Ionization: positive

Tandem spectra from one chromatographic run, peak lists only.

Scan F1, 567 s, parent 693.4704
```
  pic 89.0613 intensité 7
  pic 117.0910 intensité 9
  pic 247.8288 intensité 8
  pic 690.4118 intensité 7
  pic 690.4820 intensité 8
  pic 690.9540 intensité 8
  pic 691.4579 intensité 29
  pic 691.7973 intensité 18
  pic 691.9592 intensité 16
  pic 693.4669 intensité 100
```

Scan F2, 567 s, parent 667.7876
```
  pic 129.0579 intensité 11
  pic 186.1242 intensité 12
  pic 234.8370 intensité 10
  pic 273.1844 intensité 14
  pic 305.2006 intensité 13
  pic 385.2354 intensité 10
  pic 663.1220 intensité 10
  pic 664.4572 intensité 12
  pic 665.4421 intensité 20
  pic 667.7870 intensité 100
```

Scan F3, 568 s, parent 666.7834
```
  pic 186.1207 intensité 34
  pic 327.0759 intensité 35
  pic 349.2133 intensité 31
  pic 402.3328 intensité 33
  pic 416.3527 intensité 34
  pic 439.2083 intensité 36
  pic 582.8976 intensité 31
  pic 623.8178 intensité 40
  pic 663.4965 intensité 34
  pic 666.7805 intensité 100
```

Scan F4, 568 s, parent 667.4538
```
  pic 115.0752 intensité 5
  pic 175.1343 intensité 8
  pic 199.1285 intensité 5
  pic 268.2686 intensité 10
  pic 272.1830 intensité 6
  pic 439.2171 intensité 8
  pic 481.5502 intensité 7
  pic 664.4186 intensité 6
  pic 665.4431 intensité 12
  pic 667.4537 intensité 100
```

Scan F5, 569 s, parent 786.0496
```
  pic 304.1975 intensité 15
  pic 309.2842 intensité 20
  pic 782.5107 intensité 16
  pic 782.6371 intensité 16
  pic 783.0258 intensité 22
  pic 783.5295 intensité 22
  pic 783.6016 intensité 17
  pic 784.0512 intensité 17
  pic 784.5332 intensité 17
  pic 786.0434 intensité 100
```

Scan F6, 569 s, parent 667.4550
```
  pic 99.0802 intensité 12
  pic 115.0759 intensité 10
  pic 185.1195 intensité 7
  pic 195.1492 intensité 7
  pic 439.2071 intensité 7
  pic 664.4592 intensité 9
  pic 664.5070 intensité 11
  pic 665.4166 intensité 8
  pic 665.4653 intensité 12
  pic 667.4542 intensité 100
```

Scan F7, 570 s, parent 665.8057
```
  pic 117.0913 intensité 60
  pic 137.1099 intensité 60
  pic 197.1214 intensité 58
  pic 291.1753 intensité 67
  pic 325.2305 intensité 60
  pic 347.2424 intensité 69
  pic 601.4039 intensité 64
  pic 607.3936 intensité 85
  pic 648.6368 intensité 100
  pic 663.4696 intensité 89
```

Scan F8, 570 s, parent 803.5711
```
  pic 217.1066 intensité 44
  pic 326.7159 intensité 39
  pic 467.3135 intensité 54
  pic 715.9760 intensité 72
  pic 799.5466 intensité 42
  pic 800.5301 intensité 97
  pic 801.0295 intensité 66
  pic 801.5016 intensité 60
  pic 801.5440 intensité 92
  pic 802.0318 intensité 100
```

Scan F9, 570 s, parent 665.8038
```
  pic 99.0800 intensité 100
  pic 175.1320 intensité 59
  pic 273.0472 intensité 67
  pic 460.6506 intensité 78
  pic 496.2706 intensité 61
  pic 551.3249 intensité 78
  pic 648.7224 intensité 67
  pic 649.0363 intensité 69
  pic 662.9418 intensité 63
  pic 663.4591 intensité 85
```

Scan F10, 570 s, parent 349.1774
```
  pic 153.0266 intensité 42
  pic 181.9395 intensité 36
  pic 184.1130 intensité 38
  pic 195.0617 intensité 46
  pic 269.0891 intensité 38
  pic 314.3538 intensité 52
  pic 329.1161 intensité 36
  pic 347.0518 intensité 60
  pic 347.1210 intensité 64
  pic 347.1658 intensité 100
```

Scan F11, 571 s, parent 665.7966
```
  pic 175.1341 intensité 69
  pic 267.1767 intensité 100
  pic 313.6940 intensité 71
  pic 322.7175 intensité 57
  pic 327.0694 intensité 88
  pic 380.2439 intensité 69
  pic 495.2678 intensité 78
  pic 540.3586 intensité 57
  pic 648.6243 intensité 59
  pic 665.7961 intensité 83
```

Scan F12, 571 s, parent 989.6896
```
  pic 803.9004 intensité 14
  pic 859.0566 intensité 14
  pic 907.5873 intensité 14
  pic 910.5942 intensité 19
  pic 929.6665 intensité 14
  pic 986.3303 intensité 14
  pic 987.2158 intensité 27
  pic 987.6434 intensité 15
  pic 987.7972 intensité 14
  pic 989.6881 intensité 100
```

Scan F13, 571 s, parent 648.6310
```
  pic 108.0860 intensité 66
  pic 117.0918 intensité 99
  pic 137.1060 intensité 84
  pic 175.1362 intensité 71
  pic 237.1191 intensité 60
  pic 457.9921 intensité 66
  pic 645.1972 intensité 100
  pic 645.5129 intensité 85
  pic 646.4272 intensité 60
  pic 648.6335 intensité 69
```

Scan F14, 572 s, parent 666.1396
```
  pic 99.0818 intensité 72
  pic 186.1300 intensité 71
  pic 247.8298 intensité 100
  pic 250.1590 intensité 56
  pic 273.1885 intensité 49
  pic 439.1977 intensité 71
  pic 495.2770 intensité 65
  pic 551.3264 intensité 52
  pic 648.6364 intensité 59
  pic 663.4649 intensité 55
```

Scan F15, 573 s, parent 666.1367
```
  pic 215.1683 intensité 62
  pic 255.1624 intensité 72
  pic 496.2682 intensité 71
  pic 609.4119 intensité 71
  pic 610.2487 intensité 57
  pic 648.6459 intensité 82
  pic 663.4806 intensité 72
  pic 663.5250 intensité 100
  pic 664.3984 intensité 62
  pic 664.4589 intensité 68
```

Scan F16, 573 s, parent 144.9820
```
  pic 121.9663 intensité 100
  pic 131.9636 intensité 17
  pic 144.9815 intensité 12
```

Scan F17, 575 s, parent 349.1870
```
  pic 145.0498 intensité 48
  pic 191.1050 intensité 39
  pic 195.0892 intensité 39
  pic 251.1193 intensité 52
  pic 282.8389 intensité 41
  pic 282.8911 intensité 52
  pic 283.1439 intensité 55
  pic 332.1978 intensité 48
  pic 347.1696 intensité 100
```

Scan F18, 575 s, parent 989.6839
```
  pic 307.2600 intensité 12
  pic 309.2784 intensité 13
  pic 475.9767 intensité 10
  pic 622.8365 intensité 10
  pic 770.4784 intensité 11
  pic 905.0798 intensité 17
  pic 985.6702 intensité 10
  pic 987.2217 intensité 13
  pic 987.6873 intensité 11
  pic 989.6879 intensité 100
```

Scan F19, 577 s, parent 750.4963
```
  pic 117.0876 intensité 14
  pic 746.5106 intensité 14
  pic 747.0350 intensité 25
  pic 747.4481 intensité 15
  pic 747.5123 intensité 14
  pic 747.5554 intensité 20
  pic 747.8106 intensité 22
  pic 748.5186 intensité 17
  pic 748.8475 intensité 20
  pic 750.5000 intensité 100
```

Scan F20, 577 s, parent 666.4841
```
  pic 149.1362 intensité 73
  pic 175.1352 intensité 100
  pic 200.1359 intensité 79
  pic 215.1489 intensité 79
  pic 337.8871 intensité 68
  pic 352.1207 intensité 64
  pic 438.3087 intensité 63
  pic 495.2806 intensité 64
  pic 662.7863 intensité 73
  pic 664.4409 intensité 95
```

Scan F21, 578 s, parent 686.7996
```
  pic 285.8507 intensité 20
  pic 371.2423 intensité 17
  pic 667.7797 intensité 33
  pic 683.4730 intensité 23
  pic 683.5214 intensité 33
  pic 683.5715 intensité 16
  pic 683.9942 intensité 19
  pic 684.4480 intensité 24
  pic 684.9650 intensité 31
  pic 686.8005 intensité 100
```

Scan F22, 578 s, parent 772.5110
```
  pic 167.0378 intensité 10
  pic 178.8977 intensité 10
  pic 279.2109 intensité 11
  pic 429.2827 intensité 11
  pic 768.6144 intensité 12
  pic 769.5662 intensité 17
  pic 770.0255 intensité 12
  pic 770.5190 intensité 12
  pic 770.5542 intensité 20
  pic 772.5137 intensité 100
```

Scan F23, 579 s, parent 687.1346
```
  pic 229.1480 intensité 17
  pic 274.2064 intensité 19
  pic 344.9041 intensité 16
  pic 655.7274 intensité 16
  pic 683.4785 intensité 31
  pic 684.4581 intensité 41
  pic 684.9698 intensité 37
  pic 685.4374 intensité 42
  pic 685.5849 intensité 24
  pic 687.1361 intensité 100
```

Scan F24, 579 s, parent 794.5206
```
  pic 186.1202 intensité 24
  pic 234.1642 intensité 23
  pic 325.2213 intensité 24
  pic 561.3833 intensité 25
  pic 569.3862 intensité 32
  pic 715.4722 intensité 36
  pic 790.5676 intensité 53
  pic 790.8784 intensité 26
  pic 791.5320 intensité 61
  pic 794.5201 intensité 100
```

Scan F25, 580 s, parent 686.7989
```
  pic 81.0306 intensité 10
  pic 185.1158 intensité 17
  pic 683.1053 intensité 11
  pic 683.4752 intensité 23
  pic 683.5500 intensité 10
  pic 683.9749 intensité 19
  pic 684.4590 intensité 26
  pic 684.7114 intensité 15
  pic 684.9722 intensité 31
  pic 686.8018 intensité 100
```

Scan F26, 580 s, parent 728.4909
```
  pic 166.1257 intensité 19
  pic 295.1469 intensité 20
  pic 362.7359 intensité 19
  pic 635.0781 intensité 22
  pic 708.1616 intensité 18
  pic 725.5046 intensité 28
  pic 726.0001 intensité 25
  pic 726.2484 intensité 26
  pic 726.4767 intensité 19
  pic 728.4850 intensité 100
```

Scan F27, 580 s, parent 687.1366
```
  pic 186.1197 intensité 6
  pic 291.1565 intensité 7
  pic 401.2399 intensité 6
  pic 683.4758 intensité 13
  pic 683.5770 intensité 5
  pic 684.4649 intensité 15
  pic 684.9617 intensité 19
  pic 685.1435 intensité 5
  pic 685.4553 intensité 24
  pic 687.1339 intensité 100
```

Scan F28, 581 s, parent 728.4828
```
  pic 308.2846 intensité 60
  pic 362.2448 intensité 50
  pic 417.0415 intensité 54
  pic 467.3026 intensité 47
  pic 569.3642 intensité 51
  pic 640.6245 intensité 53
  pic 685.4447 intensité 62
  pic 709.7935 intensité 56
  pic 725.5039 intensité 75
  pic 726.5262 intensité 100
```

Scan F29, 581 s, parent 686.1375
```
  pic 115.0861 intensité 14
  pic 175.1325 intensité 16
  pic 215.1457 intensité 26
  pic 403.2449 intensité 12
  pic 417.3410 intensité 11
  pic 682.4617 intensité 13
  pic 682.9636 intensité 12
  pic 683.4965 intensité 12
  pic 683.9577 intensité 17
  pic 684.4650 intensité 100
```

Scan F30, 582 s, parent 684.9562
```
  pic 81.0320 intensité 84
  pic 268.7020 intensité 89
  pic 544.4069 intensité 65
  pic 590.0652 intensité 60
  pic 661.4519 intensité 88
  pic 664.7841 intensité 65
  pic 681.3204 intensité 77
  pic 681.9501 intensité 74
  pic 682.0013 intensité 88
  pic 682.4708 intensité 100
```

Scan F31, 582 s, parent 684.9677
```
  pic 181.0900 intensité 39
  pic 217.1705 intensité 39
  pic 229.1468 intensité 39
  pic 267.1801 intensité 45
  pic 315.1977 intensité 43
  pic 458.3018 intensité 42
  pic 681.4583 intensité 89
  pic 681.6901 intensité 43
  pic 682.4787 intensité 65
  pic 684.9650 intensité 100
```

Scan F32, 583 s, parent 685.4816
```
  pic 87.0440 intensité 44
  pic 182.0534 intensité 48
  pic 186.1230 intensité 100
  pic 211.0868 intensité 50
  pic 360.2504 intensité 57
  pic 563.3769 intensité 48
  pic 643.4041 intensité 48
  pic 673.6326 intensité 45
  pic 681.8564 intensité 49
  pic 683.4803 intensité 78
```

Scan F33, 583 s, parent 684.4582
```
  pic 117.0913 intensité 18
  pic 330.1923 intensité 18
  pic 331.2278 intensité 20
  pic 680.9434 intensité 21
  pic 681.4588 intensité 42
  pic 681.5516 intensité 22
  pic 681.9910 intensité 18
  pic 682.4545 intensité 49
  pic 682.5177 intensité 23
  pic 684.4617 intensité 100
```

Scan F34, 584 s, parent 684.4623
```
  pic 248.1614 intensité 14
  pic 273.1946 intensité 17
  pic 305.8668 intensité 19
  pic 403.2453 intensité 16
  pic 663.4677 intensité 14
  pic 681.4596 intensité 22
  pic 681.5176 intensité 17
  pic 681.5773 intensité 17
  pic 682.4688 intensité 14
  pic 684.4626 intensité 100
```

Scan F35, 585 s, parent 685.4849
```
  pic 186.1210 intensité 48
  pic 305.8768 intensité 37
  pic 612.4064 intensité 36
  pic 629.3713 intensité 35
  pic 679.4176 intensité 34
  pic 682.5161 intensité 49
  pic 683.2202 intensité 36
  pic 683.4650 intensité 86
  pic 683.5518 intensité 52
  pic 683.9844 intensité 100
```

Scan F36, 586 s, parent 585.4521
```
  pic 197.0790 intensité 12
  pic 207.1700 intensité 8
  pic 209.0803 intensité 9
  pic 248.8579 intensité 12
  pic 371.2548 intensité 8
  pic 548.9657 intensité 7
  pic 583.2560 intensité 12
  pic 583.4285 intensité 10
  pic 583.9297 intensité 7
  pic 585.4510 intensité 100
```

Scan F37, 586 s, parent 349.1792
```
  pic 90.9809 intensité 48
  pic 113.0225 intensité 35
  pic 179.1188 intensité 50
  pic 210.8258 intensité 52
  pic 309.1414 intensité 31
  pic 333.1987 intensité 59
  pic 346.9861 intensité 39
  pic 347.1573 intensité 74
  pic 347.1827 intensité 100
```

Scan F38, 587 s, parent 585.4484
```
  pic 206.9935 intensité 4
  pic 237.0506 intensité 3
  pic 271.1132 intensité 4
  pic 290.1496 intensité 3
  pic 372.9000 intensité 3
  pic 582.4600 intensité 4
  pic 583.3748 intensité 6
  pic 583.4409 intensité 4
  pic 583.8873 intensité 4
  pic 585.4514 intensité 100
```

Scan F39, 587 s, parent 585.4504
```
  pic 162.1058 intensité 4
  pic 190.9052 intensité 5
  pic 237.0933 intensité 4
  pic 365.2100 intensité 4
  pic 518.0664 intensité 4
  pic 529.3922 intensité 6
  pic 564.8731 intensité 4
  pic 583.3093 intensité 7
  pic 583.3837 intensité 10
  pic 585.4487 intensité 100
```

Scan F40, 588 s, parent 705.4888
```
  pic 305.8685 intensité 59
  pic 313.2025 intensité 49
  pic 686.8064 intensité 72
  pic 687.1318 intensité 75
  pic 701.4764 intensité 54
  pic 701.8102 intensité 41
  pic 701.9865 intensité 44
  pic 702.5431 intensité 42
  pic 702.9789 intensité 92
  pic 703.5060 intensité 100
```

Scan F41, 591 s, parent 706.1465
```
  pic 215.1424 intensité 19
  pic 702.4963 intensité 20
  pic 703.4210 intensité 21
  pic 703.4702 intensité 24
  pic 703.5142 intensité 25
  pic 703.5829 intensité 17
  pic 703.8279 intensité 16
  pic 704.1638 intensité 17
  pic 704.4926 intensité 20
  pic 706.1516 intensité 100
```

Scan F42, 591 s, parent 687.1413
```
  pic 175.1366 intensité 5
  pic 233.1748 intensité 9
  pic 253.2417 intensité 4
  pic 679.4346 intensité 6
  pic 683.9825 intensité 9
  pic 684.1026 intensité 6
  pic 684.4604 intensité 35
  pic 684.9658 intensité 21
  pic 685.4521 intensité 13
  pic 687.1324 intensité 100
```

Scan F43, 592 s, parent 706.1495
```
  pic 117.0871 intensité 12
  pic 186.1236 intensité 12
  pic 249.9167 intensité 10
  pic 467.8106 intensité 16
  pic 703.2050 intensité 12
  pic 703.5520 intensité 19
  pic 704.0096 intensité 11
  pic 704.4821 intensité 18
  pic 704.5202 intensité 12
  pic 706.1473 intensité 100
```

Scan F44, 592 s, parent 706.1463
```
  pic 99.0813 intensité 7
  pic 197.0800 intensité 7
  pic 215.1416 intensité 11
  pic 363.9191 intensité 7
  pic 702.4674 intensité 9
  pic 702.9716 intensité 11
  pic 703.4984 intensité 12
  pic 703.5444 intensité 9
  pic 704.4818 intensité 9
  pic 706.1479 intensité 100
```

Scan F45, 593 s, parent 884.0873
```
  pic 309.2764 intensité 26
  pic 804.5490 intensité 15
  pic 805.0317 intensité 17
  pic 848.0818 intensité 13
  pic 849.0594 intensité 17
  pic 880.9194 intensité 18
  pic 881.0922 intensité 18
  pic 881.3481 intensité 13
  pic 881.6152 intensité 30
  pic 884.0857 intensité 100
```

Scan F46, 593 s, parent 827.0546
```
  pic 220.1426 intensité 32
  pic 283.2625 intensité 39
  pic 309.2805 intensité 51
  pic 822.9067 intensité 44
  pic 823.2431 intensité 80
  pic 823.5695 intensité 73
  pic 824.9328 intensité 28
  pic 825.0363 intensité 39
  pic 825.5493 intensité 100
  pic 827.0500 intensité 100
```

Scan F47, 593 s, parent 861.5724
```
  pic 99.0784 intensité 6
  pic 309.2806 intensité 8
  pic 783.0186 intensité 7
  pic 857.6226 intensité 13
  pic 858.0769 intensité 6
  pic 858.2161 intensité 10
  pic 859.0940 intensité 14
  pic 859.5460 intensité 11
  pic 859.6022 intensité 10
  pic 861.5717 intensité 100
```

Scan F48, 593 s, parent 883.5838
```
  pic 184.8884 intensité 14
  pic 800.9995 intensité 15
  pic 879.1619 intensité 12
  pic 879.5921 intensité 11
  pic 880.5919 intensité 20
  pic 881.0972 intensité 10
  pic 881.2285 intensité 11
  pic 881.5983 intensité 10
  pic 882.0612 intensité 11
  pic 883.5888 intensité 100
```

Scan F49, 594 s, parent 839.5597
```
  pic 309.2853 intensité 11
  pic 396.9283 intensité 9
  pic 835.5296 intensité 11
  pic 836.0520 intensité 9
  pic 836.6271 intensité 15
  pic 836.9008 intensité 11
  pic 837.2398 intensité 32
  pic 837.5774 intensité 18
  pic 837.9018 intensité 14
  pic 839.5589 intensité 100
```

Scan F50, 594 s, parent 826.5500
```
  pic 295.1365 intensité 13
  pic 309.2806 intensité 16
  pic 822.5677 intensité 41
  pic 822.9022 intensité 42
  pic 823.2267 intensité 51
  pic 823.5704 intensité 47
  pic 823.6497 intensité 16
  pic 824.5524 intensité 22
  pic 825.0433 intensité 13
  pic 826.5522 intensité 100
```

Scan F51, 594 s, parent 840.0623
```
  pic 283.2659 intensité 13
  pic 836.0401 intensité 13
  pic 836.5634 intensité 28
  pic 836.9365 intensité 18
  pic 837.2402 intensité 21
  pic 837.5698 intensité 52
  pic 837.8817 intensité 13
  pic 838.0583 intensité 26
  pic 838.5576 intensité 13
  pic 840.0647 intensité 100
```

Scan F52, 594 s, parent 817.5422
```
  pic 175.1378 intensité 16
  pic 186.1184 intensité 13
  pic 309.2818 intensité 24
  pic 467.8036 intensité 23
  pic 592.2891 intensité 14
  pic 813.5178 intensité 24
  pic 813.5639 intensité 21
  pic 814.0320 intensité 26
  pic 815.5626 intensité 26
  pic 817.5471 intensité 100
```

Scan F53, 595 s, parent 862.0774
```
  pic 309.2808 intensité 23
  pic 310.2874 intensité 13
  pic 339.1492 intensité 13
  pic 590.9087 intensité 12
  pic 782.5228 intensité 16
  pic 783.5207 intensité 15
  pic 859.0683 intensité 13
  pic 859.5891 intensité 13
  pic 860.0544 intensité 16
  pic 862.0763 intensité 100
```

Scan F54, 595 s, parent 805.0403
```
  pic 309.2711 intensité 20
  pic 409.2911 intensité 11
  pic 443.7370 intensité 11
  pic 523.3157 intensité 13
  pic 564.3694 intensité 11
  pic 737.8324 intensité 11
  pic 802.5657 intensité 16
  pic 803.0255 intensité 27
  pic 803.2455 intensité 19
  pic 805.0372 intensité 100
```

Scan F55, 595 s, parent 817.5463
```
  pic 87.0448 intensité 11
  pic 309.2855 intensité 17
  pic 310.2811 intensité 12
  pic 366.8368 intensité 13
  pic 377.2479 intensité 16
  pic 675.5956 intensité 11
  pic 736.9856 intensité 15
  pic 814.5628 intensité 25
  pic 815.0703 intensité 17
  pic 817.5469 intensité 100
```

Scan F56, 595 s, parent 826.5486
```
  pic 283.2560 intensité 10
  pic 309.2782 intensité 36
  pic 783.0264 intensité 9
  pic 822.2335 intensité 9
  pic 822.5695 intensité 47
  pic 822.9027 intensité 47
  pic 823.2391 intensité 12
  pic 823.5499 intensité 14
  pic 824.5768 intensité 19
  pic 826.5574 intensité 100
```

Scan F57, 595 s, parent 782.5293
```
  pic 283.2656 intensité 12
  pic 309.2819 intensité 8
  pic 778.1924 intensité 8
  pic 778.5086 intensité 11
  pic 779.5472 intensité 29
  pic 779.9994 intensité 13
  pic 780.5144 intensité 12
  pic 780.5666 intensité 13
  pic 781.0235 intensité 18
  pic 782.5292 intensité 100
```

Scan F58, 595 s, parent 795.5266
```
  pic 263.2357 intensité 7
  pic 309.2745 intensité 11
  pic 709.7176 intensité 7
  pic 740.5599 intensité 10
  pic 792.0283 intensité 19
  pic 792.5304 intensité 14
  pic 793.1609 intensité 7
  pic 793.5480 intensité 10
  pic 793.6126 intensité 8
  pic 795.5331 intensité 100
```

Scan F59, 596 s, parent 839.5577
```
  pic 309.2794 intensité 19
  pic 760.5080 intensité 7
  pic 835.5613 intensité 6
  pic 836.5685 intensité 7
  pic 837.0618 intensité 7
  pic 837.2510 intensité 9
  pic 837.5252 intensité 7
  pic 837.5816 intensité 9
  pic 838.0419 intensité 8
  pic 839.5612 intensité 100
```

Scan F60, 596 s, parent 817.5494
```
  pic 310.2813 intensité 6
  pic 409.2677 intensité 6
  pic 599.8936 intensité 6
  pic 738.5028 intensité 6
  pic 782.5243 intensité 11
  pic 813.5396 intensité 10
  pic 814.0575 intensité 13
  pic 814.5488 intensité 7
  pic 815.0750 intensité 9
  pic 817.5498 intensité 100
```

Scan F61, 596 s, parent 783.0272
```
  pic 175.1307 intensité 6
  pic 209.0777 intensité 7
  pic 309.2814 intensité 8
  pic 776.3214 intensité 6
  pic 779.0378 intensité 10
  pic 779.5916 intensité 19
  pic 780.0568 intensité 6
  pic 780.5284 intensité 13
  pic 781.0174 intensité 14
  pic 783.0288 intensité 100
```

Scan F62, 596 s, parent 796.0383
```
  pic 158.9755 intensité 8
  pic 309.2810 intensité 17
  pic 629.4907 intensité 9
  pic 761.5239 intensité 8
  pic 792.0370 intensité 15
  pic 793.0252 intensité 8
  pic 793.0632 intensité 16
  pic 793.1484 intensité 8
  pic 793.5576 intensité 10
  pic 796.0397 intensité 100
```

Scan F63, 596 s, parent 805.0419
```
  pic 309.2858 intensité 15
  pic 408.2296 intensité 7
  pic 790.3852 intensité 7
  pic 800.5796 intensité 7
  pic 801.5395 intensité 10
  pic 802.5207 intensité 7
  pic 802.5476 intensité 10
  pic 803.0685 intensité 9
  pic 803.2170 intensité 14
  pic 805.0361 intensité 100
```

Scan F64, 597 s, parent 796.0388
```
  pic 309.2727 intensité 7
  pic 760.4979 intensité 11
  pic 792.5391 intensité 10
  pic 792.9398 intensité 6
  pic 793.0510 intensité 11
  pic 793.5518 intensité 9
  pic 794.0351 intensité 6
  pic 794.1515 intensité 5
  pic 794.5133 intensité 10
  pic 796.0335 intensité 100
```

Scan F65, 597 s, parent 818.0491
```
  pic 186.1238 intensité 8
  pic 325.2309 intensité 8
  pic 398.2727 intensité 5
  pic 641.4453 intensité 9
  pic 646.9752 intensité 6
  pic 699.4714 intensité 11
  pic 760.5046 intensité 6
  pic 814.5660 intensité 5
  pic 816.0372 intensité 9
  pic 818.0470 intensité 100
```

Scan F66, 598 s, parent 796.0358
```
  pic 99.0827 intensité 4
  pic 309.2772 intensité 17
  pic 724.8197 intensité 4
  pic 792.1896 intensité 4
  pic 792.5269 intensité 5
  pic 793.0429 intensité 5
  pic 793.3824 intensité 5
  pic 793.5393 intensité 5
  pic 794.0519 intensité 4
  pic 796.0377 intensité 100
```

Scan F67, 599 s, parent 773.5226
```
  pic 110.0708 intensité 5
  pic 177.1222 intensité 3
  pic 283.2651 intensité 8
  pic 309.2814 intensité 6
  pic 769.5151 intensité 13
  pic 769.8496 intensité 6
  pic 769.9856 intensité 4
  pic 771.0406 intensité 13
  pic 771.5345 intensité 4
  pic 773.5209 intensité 100
```

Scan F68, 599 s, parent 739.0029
```
  pic 175.1328 intensité 6
  pic 190.9025 intensité 6
  pic 309.2835 intensité 8
  pic 315.2135 intensité 5
  pic 367.2219 intensité 6
  pic 479.3729 intensité 5
  pic 686.8298 intensité 5
  pic 736.5062 intensité 21
  pic 736.9612 intensité 6
  pic 738.9969 intensité 100
```

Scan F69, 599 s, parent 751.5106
```
  pic 173.0614 intensité 5
  pic 309.2751 intensité 9
  pic 706.4727 intensité 5
  pic 735.1667 intensité 6
  pic 747.5067 intensité 9
  pic 748.0046 intensité 9
  pic 749.0264 intensité 10
  pic 749.5361 intensité 14
  pic 749.8462 intensité 5
  pic 751.5084 intensité 100
```

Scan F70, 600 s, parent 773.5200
```
  pic 283.2597 intensité 5
  pic 487.3087 intensité 4
  pic 762.5215 intensité 3
  pic 769.4966 intensité 8
  pic 769.5408 intensité 6
  pic 769.8438 intensité 7
  pic 770.0139 intensité 9
  pic 771.0407 intensité 16
  pic 771.5354 intensité 8
  pic 773.5186 intensité 100
```

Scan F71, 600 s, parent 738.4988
```
  pic 283.2571 intensité 7
  pic 309.2803 intensité 17
  pic 310.2780 intensité 10
  pic 354.9532 intensité 6
  pic 662.7890 intensité 7
  pic 734.9857 intensité 8
  pic 736.4859 intensité 15
  pic 736.5488 intensité 21
  pic 736.9766 intensité 10
  pic 738.5016 intensité 100
```

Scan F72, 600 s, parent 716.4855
```
  pic 175.1304 intensité 8
  pic 380.2664 intensité 7
  pic 401.2374 intensité 6
  pic 551.3384 intensité 7
  pic 640.4343 intensité 5
  pic 663.4686 intensité 7
  pic 712.9980 intensité 7
  pic 713.0517 intensité 6
  pic 714.4647 intensité 9
  pic 716.4822 intensité 100
```

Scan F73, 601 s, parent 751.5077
```
  pic 309.2737 intensité 13
  pic 685.4460 intensité 6
  pic 709.9817 intensité 6
  pic 716.4874 intensité 9
  pic 747.5101 intensité 7
  pic 748.0135 intensité 9
  pic 748.8458 intensité 5
  pic 749.0049 intensité 5
  pic 749.5183 intensité 9
  pic 751.5092 intensité 100
```

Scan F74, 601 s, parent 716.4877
```
  pic 101.0938 intensité 6
  pic 283.2577 intensité 9
  pic 376.2632 intensité 6
  pic 401.2389 intensité 6
  pic 415.9267 intensité 6
  pic 523.9899 intensité 6
  pic 713.4883 intensité 7
  pic 714.4802 intensité 9
  pic 714.9756 intensité 6
  pic 716.4843 intensité 100
```

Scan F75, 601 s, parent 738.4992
```
  pic 196.1477 intensité 5
  pic 197.0645 intensité 5
  pic 245.0491 intensité 6
  pic 283.2653 intensité 11
  pic 309.2781 intensité 10
  pic 393.2141 intensité 5
  pic 648.1125 intensité 6
  pic 735.0171 intensité 7
  pic 735.5799 intensité 6
  pic 738.5002 intensité 100
```

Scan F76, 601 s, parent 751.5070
```
  pic 309.2840 intensité 4
  pic 663.4566 intensité 4
  pic 685.4280 intensité 5
  pic 686.4467 intensité 5
  pic 716.4825 intensité 4
  pic 748.5175 intensité 5
  pic 748.9962 intensité 6
  pic 749.5052 intensité 12
  pic 749.8420 intensité 8
  pic 751.5062 intensité 100
```

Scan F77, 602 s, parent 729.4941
```
  pic 685.4366 intensité 100
  pic 686.4415 intensité 58
  pic 687.4428 intensité 12
  pic 729.4944 intensité 13
```

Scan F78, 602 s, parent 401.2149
```
  pic 203.0184 intensité 13
  pic 222.0053 intensité 13
  pic 324.6533 intensité 16
  pic 335.3793 intensité 14
  pic 352.6807 intensité 58
  pic 353.1820 intensité 37
  pic 353.6805 intensité 28
  pic 383.4142 intensité 12
  pic 389.7174 intensité 18
  pic 399.3085 intensité 100
```

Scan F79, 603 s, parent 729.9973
```
  pic 685.4371 intensité 100
  pic 686.4379 intensité 69
  pic 687.4447 intensité 15
  pic 688.4484 intensité 3
  pic 729.9959 intensité 23
```

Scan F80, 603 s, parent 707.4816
```
  pic 81.0326 intensité 8
  pic 186.1249 intensité 12
  pic 493.3271 intensité 7
  pic 663.4556 intensité 9
  pic 696.4947 intensité 7
  pic 703.9840 intensité 10
  pic 704.9965 intensité 13
  pic 705.4842 intensité 12
  pic 705.8243 intensité 10
  pic 707.4800 intensité 100
```

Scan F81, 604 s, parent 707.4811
```
  pic 305.8730 intensité 4
  pic 309.2860 intensité 6
  pic 409.2708 intensité 5
  pic 672.4623 intensité 5
  pic 703.9955 intensité 5
  pic 704.8352 intensité 7
  pic 705.0047 intensité 11
  pic 705.4833 intensité 11
  pic 705.8102 intensité 9
  pic 707.4815 intensité 100
```

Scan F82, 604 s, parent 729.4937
```
  pic 685.4363 intensité 100
  pic 686.4406 intensité 54
  pic 687.4431 intensité 11
  pic 729.4946 intensité 25
```

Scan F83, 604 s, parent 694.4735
```
  pic 117.0810 intensité 8
  pic 215.1464 intensité 7
  pic 328.1937 intensité 6
  pic 448.5492 intensité 6
  pic 525.3535 intensité 6
  pic 691.4576 intensité 9
  pic 692.4938 intensité 12
  pic 692.6517 intensité 9
  pic 692.9414 intensité 9
  pic 694.4722 intensité 100
```

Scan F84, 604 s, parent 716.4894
```
  pic 243.1629 intensité 6
  pic 285.8426 intensité 6
  pic 309.2775 intensité 8
  pic 669.4434 intensité 7
  pic 685.9705 intensité 7
  pic 713.4639 intensité 7
  pic 714.0032 intensité 9
  pic 714.5032 intensité 10
  pic 714.9752 intensité 10
  pic 716.4871 intensité 100
```

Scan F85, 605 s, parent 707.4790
```
  pic 309.2745 intensité 9
  pic 622.4548 intensité 4
  pic 703.9844 intensité 4
  pic 704.4661 intensité 5
  pic 704.5016 intensité 5
  pic 704.9992 intensité 9
  pic 705.1455 intensité 4
  pic 705.5016 intensité 12
  pic 705.8174 intensité 16
  pic 707.4809 intensité 100
```

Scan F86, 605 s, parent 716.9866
```
  pic 309.2743 intensité 19
  pic 439.2057 intensité 13
  pic 495.2644 intensité 9
  pic 551.3262 intensité 12
  pic 607.3965 intensité 9
  pic 663.4565 intensité 9
  pic 685.4717 intensité 9
  pic 715.1648 intensité 16
  pic 715.4791 intensité 31
  pic 716.9895 intensité 100
```

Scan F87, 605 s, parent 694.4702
```
  pic 175.1337 intensité 14
  pic 247.8313 intensité 9
  pic 454.4306 intensité 7
  pic 641.3192 intensité 9
  pic 648.9467 intensité 8
  pic 684.4672 intensité 7
  pic 690.9896 intensité 12
  pic 692.4586 intensité 11
  pic 692.6613 intensité 14
  pic 694.4736 intensité 100
```

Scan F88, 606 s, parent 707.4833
```
  pic 247.8243 intensité 6
  pic 325.8885 intensité 5
  pic 607.3851 intensité 4
  pic 663.4502 intensité 4
  pic 704.0004 intensité 7
  pic 704.4893 intensité 10
  pic 704.9930 intensité 6
  pic 705.4833 intensité 9
  pic 705.8157 intensité 7
  pic 707.4797 intensité 100
```

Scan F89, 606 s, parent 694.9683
```
  pic 190.9008 intensité 9
  pic 273.1888 intensité 10
  pic 280.2643 intensité 10
  pic 309.2803 intensité 11
  pic 583.4030 intensité 8
  pic 691.4810 intensité 9
  pic 692.4717 intensité 8
  pic 692.6536 intensité 16
  pic 693.4631 intensité 15
  pic 694.9695 intensité 100
```

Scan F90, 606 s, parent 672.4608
```
  pic 165.0506 intensité 7
  pic 257.0362 intensité 7
  pic 309.2735 intensité 10
  pic 580.4102 intensité 6
  pic 619.0660 intensité 6
  pic 640.4479 intensité 8
  pic 668.9531 intensité 6
  pic 669.9926 intensité 7
  pic 670.1962 intensité 15
  pic 672.4637 intensité 100
```

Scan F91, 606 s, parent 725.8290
```
  pic 495.2651 intensité 5
  pic 551.3293 intensité 3
  pic 607.3924 intensité 4
  pic 663.4590 intensité 10
  pic 664.4599 intensité 7
  pic 685.4377 intensité 100
  pic 686.4398 intensité 39
  pic 687.4445 intensité 10
  pic 725.8326 intensité 6
```

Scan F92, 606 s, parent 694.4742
```
  pic 166.1266 intensité 6
  pic 283.2607 intensité 6
  pic 301.1972 intensité 6
  pic 309.2794 intensité 6
  pic 389.2441 intensité 6
  pic 426.3898 intensité 7
  pic 692.4788 intensité 8
  pic 692.6292 intensité 8
  pic 692.6678 intensité 9
  pic 694.4739 intensité 100
```

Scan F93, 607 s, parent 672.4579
```
  pic 220.9682 intensité 6
  pic 267.1319 intensité 8
  pic 283.2616 intensité 7
  pic 508.1868 intensité 7
  pic 669.8279 intensité 7
  pic 669.9559 intensité 15
  pic 670.4517 intensité 8
  pic 670.6984 intensité 9
  pic 670.9398 intensité 7
  pic 672.4582 intensité 100
```

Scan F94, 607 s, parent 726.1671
```
  pic 309.2742 intensité 3
  pic 495.2685 intensité 4
  pic 551.3249 intensité 3
  pic 663.4611 intensité 10
  pic 664.4569 intensité 4
  pic 685.4371 intensité 100
  pic 686.4403 intensité 46
  pic 687.4448 intensité 12
  pic 726.1613 intensité 7
```

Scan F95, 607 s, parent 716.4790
```
  pic 99.0839 intensité 5
  pic 409.2572 intensité 6
  pic 495.2583 intensité 5
  pic 551.3462 intensité 9
  pic 612.4131 intensité 5
  pic 685.4670 intensité 6
  pic 685.9748 intensité 7
  pic 713.5027 intensité 5
  pic 713.8453 intensité 7
  pic 716.4877 intensité 100
```

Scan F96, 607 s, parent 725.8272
```
  pic 551.3347 intensité 4
  pic 663.4524 intensité 10
  pic 664.4580 intensité 6
  pic 685.4353 intensité 100
  pic 686.4400 intensité 43
  pic 687.4457 intensité 6
  pic 725.8307 intensité 14
```

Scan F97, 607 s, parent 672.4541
```
  pic 307.7051 intensité 45
  pic 309.2840 intensité 60
  pic 351.7233 intensité 52
  pic 431.2727 intensité 48
  pic 668.9712 intensité 77
  pic 669.3462 intensité 74
  pic 669.9501 intensité 44
  pic 670.4775 intensité 48
  pic 670.6988 intensité 86
  pic 670.8040 intensité 100
```

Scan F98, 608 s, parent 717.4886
```
  pic 309.2851 intensité 29
  pic 439.2153 intensité 26
  pic 495.2680 intensité 26
  pic 551.3221 intensité 42
  pic 685.4761 intensité 42
  pic 685.9797 intensité 34
  pic 714.8058 intensité 44
  pic 715.4819 intensité 56
  pic 715.8227 intensité 88
  pic 717.4899 intensité 100
```

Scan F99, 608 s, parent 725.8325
```
  pic 309.2758 intensité 4
  pic 495.2632 intensité 5
  pic 607.3950 intensité 3
  pic 663.4544 intensité 7
  pic 664.4576 intensité 8
  pic 685.4391 intensité 100
  pic 686.4398 intensité 47
  pic 687.4457 intensité 14
  pic 723.4904 intensité 3
  pic 725.8325 intensité 32
```

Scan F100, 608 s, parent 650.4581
```
  pic 263.1394 intensité 67
  pic 265.2585 intensité 69
  pic 297.9062 intensité 65
  pic 365.2593 intensité 67
  pic 411.2647 intensité 61
  pic 495.0945 intensité 61
  pic 596.4032 intensité 65
  pic 609.1560 intensité 67
  pic 648.1966 intensité 86
  pic 648.4534 intensité 100
```
